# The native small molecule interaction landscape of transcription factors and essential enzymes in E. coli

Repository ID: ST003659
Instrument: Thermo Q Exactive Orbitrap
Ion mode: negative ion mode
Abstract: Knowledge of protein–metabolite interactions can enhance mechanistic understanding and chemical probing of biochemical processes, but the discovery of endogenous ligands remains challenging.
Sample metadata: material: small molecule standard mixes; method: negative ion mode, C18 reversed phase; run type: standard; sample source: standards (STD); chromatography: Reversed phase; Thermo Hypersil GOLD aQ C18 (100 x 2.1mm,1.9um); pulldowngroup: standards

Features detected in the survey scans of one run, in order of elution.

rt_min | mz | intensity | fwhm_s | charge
9.35 | 829.604 | 5.2e4 | 5 | -
9.35 | 438.891 | 3.2e4 | 11 | -
9.37 | 369.155 | 4.4e4 | 40 | -
9.37 | 325.128 | 4.1e4 | 28 | -
9.37 | 424.388 | 3.8e4 | 7 | -
9.39 | 173.081 | 4.5e4 | 53 | -
9.39 | 377.051 | 4.5e4 | 29 | -
9.39 | 427.197 | 4.0e4 | 10 | -
9.39 | 301.202 | 3.6e4 | 17 | -
9.41 | 479.322 | 4.8e4 | 36 | -
9.41 | 461.275 | 4.5e4 | 8 | -
9.41 | 622.875 | 3.5e4 | 8 | -
9.42 | 395.316 | 4.2e4 | 16 | -
9.42 | 467.373 | 4.1e4 | 27 | -
9.44 | 509.295 | 3.8e4 | 21 | -
9.46 | 403.233 | 4.0e4 | 9 | -
9.46 | 167.070 | 3.7e4 | 7 | -
9.46 | 575.307 | 3.5e4 | 11 | -
9.49 | 339.145 | 4.3e4 | 19 | -
9.49 | 419.240 | 4.2e4 | 10 | -
9.49 | 299.222 | 3.5e4 | 8 | -
9.51 | 494.502 | 5.9e4 | 43 | -
9.51 | 231.123 | 4.8e4 | 10 | -
9.51 | 481.227 | 4.3e4 | 17 | -
9.51 | 393.213 | 4.3e4 | 23 | -
9.51 | 287.071 | 4.0e4 | 21 | -
9.51 | 230.899 | 4.0e4 | 22 | -
9.51 | 297.207 | 3.9e4 | 33 | -
9.51 | 253.108 | 3.8e4 | 8 | -
9.52 | 291.145 | 4.4e4 | 5 | -
9.52 | 437.400 | 3.7e4 | 12 | -
9.52 | 373.150 | 3.7e4 | 6 | -
9.52 | 321.174 | 3.6e4 | 9 | -
9.52 | 253.144 | 3.3e4 | 21 | -
9.54 | 626.547 | 5.4e4 | 5 | -
9.54 | 561.290 | 4.6e4 | 6 | -
9.54 | 495.244 | 4.1e4 | 12 | -
9.54 | 527.182 | 4.1e4 | 18 | -
9.54 | 549.291 | 3.9e4 | 19 | -
9.54 | 467.250 | 3.6e4 | 11 | -
